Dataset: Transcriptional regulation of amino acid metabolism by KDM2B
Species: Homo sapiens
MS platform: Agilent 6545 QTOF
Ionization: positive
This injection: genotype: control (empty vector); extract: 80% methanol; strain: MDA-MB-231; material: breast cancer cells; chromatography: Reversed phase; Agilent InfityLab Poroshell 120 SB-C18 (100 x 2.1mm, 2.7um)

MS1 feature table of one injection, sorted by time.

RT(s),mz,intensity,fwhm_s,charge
894,314.2681,1.5e5,13,-
894,269.2582,4.4e5,6,-
894,288.1950,2.3e5,22,-
895,291.1950,2.7e5,5,-
896,354.2837,7.9e5,4,1
898,240.2315,4.0e5,4,-
898,272.2211,2.3e5,6,1
898,421.1271,3.4e5,4,1
899,161.0957,1.3e6,5,1
899,294.2051,8.0e5,5,-
899,221.1167,6.4e5,5,1
899,322.2371,4.0e5,4,1
899,130.9873,1.8e5,33,-
900,277.1792,1.3e6,4,1
900,203.1060,8.6e5,5,1
900,293.1738,3.4e5,5,-
900,238.1433,1.9e5,5,-
901,344.1039,1.4e6,4,1
901,239.2109,1.3e6,9,-
901,295.2260,3.9e5,22,-
901,400.1667,3.6e5,5,1
901,313.2365,4.7e5,14,-
901,269.2101,4.2e5,7,-
902,358.2942,2.4e5,14,1
902,163.1325,1.9e5,8,-
902,332.2780,1.8e5,32,-
902,256.2991,1.5e5,4,-
903,166.9846,6.7e5,65,-
903,270.2415,4.2e5,6,-
903,262.2369,1.6e5,5,-
903,302.3041,1.1e6,5,1
903,283.2733,4.0e5,3,-
904,404.2630,5.4e5,5,1
904,305.1733,3.8e5,7,-
904,498.3046,1.9e5,4,-
905,234.1613,1.1e6,4,-
905,274.2366,3.0e5,4,-
905,336.1037,2.9e5,5,1
905,329.1521,2.4e5,4,-
905,322.2002,2.2e5,7,-
905,334.1146,1.7e5,41,-
906,167.0700,1.0e6,3,1
906,301.1765,1.0e6,4,1
906,365.1402,6.6e5,4,1
906,379.1186,5.9e5,4,1
906,620.3624,4.4e5,4,1
906,315.0916,3.2e5,38,-
906,310.2362,2.9e5,4,-
906,363.1465,2.6e5,4,-
906,366.2627,2.1e5,4,-
907,253.2151,1.7e5,23,-
908,223.0629,1.1e6,42,-
908,333.1176,2.9e5,33,-
908,485.1219,1.9e5,5,1
908,183.1009,1.5e5,53,-
908,362.2521,5.4e5,6,1
908,345.2256,4.6e5,5,-
908,343.1529,1.9e5,5,-
908,111.0804,1.7e5,59,-
908,483.1431,1.6e5,7,-
909,197.1894,1.6e5,3,-
910,286.2366,2.0e5,8,-
910,224.0620,1.6e5,35,-
910,221.1525,1.5e5,5,-
910,332.1187,1.2e6,41,-
910,285.2411,1.7e5,4,-
911,527.0425,3.3e5,5,1
911,472.1736,3.2e5,5,1
912,318.2989,8.4e5,5,-
912,449.0989,3.2e5,5,1
912,274.2002,3.3e5,3,-
913,360.1493,2.1e5,25,-
913,267.2673,2.1e5,20,-
914,262.2008,2.8e5,6,-
914,225.1840,5.2e5,12,-
914,299.0782,1.9e5,48,-
915,130.9626,2.0e5,7,-
915,299.2577,1.8e5,10,-
916,363.1577,1.9e5,4,-
916,197.1893,1.6e5,5,-
917,301.1881,9.7e5,4,-
917,352.2952,9.3e5,4,1
917,163.1115,6.4e5,4,1
917,379.1307,5.7e5,4,1
917,366.2744,5.4e5,5,1
917,267.1951,2.9e5,4,-
917,302.2318,2.9e5,6,-
917,285.2046,2.5e5,6,-
917,317.2672,1.9e5,17,-
917,200.1638,1.7e5,3,-
918,291.1942,1.3e6,4,1
918,221.1168,1.0e6,4,1
918,191.0848,8.9e5,4,-
918,147.0437,3.1e5,4,-
918,374.3402,2.4e5,5,1
918,274.2730,2.3e5,6,-
918,272.2576,1.9e5,5,-
918,203.1060,1.8e5,5,-
918,409.1298,1.7e5,4,-
919,294.2421,4.0e5,4,-
919,193.1583,3.1e5,13,-
919,346.1339,1.7e5,48,-
919,273.2054,7.5e5,4,-
919,276.2165,3.5e5,5,-
919,300.2888,2.2e5,28,-
920,297.0817,1.1e6,52,-
920,297.2887,9.6e5,8,-
920,162.9886,7.7e5,99,-
920,216.1952,2.4e5,13,-
920,536.4769,2.3e5,3,-
920,329.3151,1.7e5,4,-
921,515.5498,5.8e5,3,1
921,282.2054,2.5e5,3,-
921,136.0214,2.0e5,3,-
921,643.5968,1.5e5,3,-
922,411.1218,2.8e5,4,1
922,298.0807,2.3e5,49,-
923,116.0706,6.2e5,12,-
923,284.2939,2.3e5,3,-
924,257.2102,1.4e6,5,-
924,302.2677,3.9e5,6,-
924,526.3000,1.9e5,4,-
925,274.2364,6.2e5,10,1
925,388.2103,3.6e5,6,1
925,418.2442,1.6e5,5,-
926,360.1796,1.2e6,6,1
926,163.0748,1.1e6,3,-
926,458.1797,9.6e5,5,1
926,343.1526,9.4e5,6,1
926,344.2784,1.6e5,15,-
926,256.2626,2.7e5,4,-
928,227.1996,3.8e5,51,-
928,123.0802,3.3e5,12,-
928,327.2517,1.8e5,14,-
928,281.2467,1.7e5,13,-
928,209.1529,2.9e5,26,-
928,117.0910,2.9e5,71,-
928,362.2895,2.2e5,5,-
928,272.2936,1.8e5,4,-
928,203.1421,1.5e5,6,-
929,297.2886,1.3e6,6,1
929,290.2312,5.6e5,4,-
929,301.2362,4.5e5,4,-
929,287.2207,2.7e5,4,-
929,346.2573,1.9e5,9,-
930,221.1530,7.9e5,4,1
930,431.3827,7.6e5,22,1
930,375.2180,4.5e5,22,1
930,200.2003,1.8e5,13,-
930,251.1996,1.5e5,17,-
930,288.2521,8.9e5,5,1
930,311.3051,6.7e5,17,-
930,443.1116,3.6e5,6,1
930,452.3207,3.2e5,4,1
930,497.1590,2.5e5,4,1
931,426.3198,5.3e5,5,1
931,173.1319,1.6e5,19,-
932,299.2317,2.0e5,5,-
932,343.1921,1.5e5,10,-
933,269.2100,3.5e5,20,-
933,471.1070,2.6e5,7,1
934,243.1945,5.8e5,17,-
934,286.2364,5.8e5,8,-
934,314.2681,1.5e5,8,-
934,197.1896,1.5e5,10,-
935,417.3469,2.5e5,6,1
935,215.1820,4.5e5,62,-
936,352.2472,4.0e5,3,-
936,301.1400,2.8e5,4,-
936,287.2396,1.5e5,6,-
937,323.2323,5.4e5,4,-
937,150.0264,3.1e5,5,-
937,205.0854,1.2e6,6,1
937,288.2525,7.3e5,5,-
937,362.2524,1.9e5,10,-
937,245.1935,1.7e5,50,-
938,330.1686,1.1e6,4,1
938,386.2320,3.9e5,4,1
938,104.0755,3.4e5,36,-
938,335.1242,1.8e5,4,-
939,272.2211,1.5e5,5,-
940,325.3204,9.0e5,9,1
940,123.0803,4.0e5,26,-
940,407.1257,9.0e5,4,1
940,315.1555,6.2e5,3,-
940,306.1934,6.0e5,5,-
940,264.1953,4.4e5,5,-
940,251.1383,2.9e5,3,-
940,394.2691,2.9e5,5,-
940,366.2628,2.4e5,5,-
940,391.1525,1.9e5,3,-
940,270.2421,1.7e5,8,-
941,123.0550,3.0e5,13,-
941,284.2941,2.9e5,3,-
941,380.2426,2.6e5,5,-
941,174.9878,1.6e5,8,-
941,351.2501,1.6e5,6,-
941,548.2063,1.5e5,7,1
942,269.2467,8.1e5,6,-
942,507.1429,3.4e5,6,1
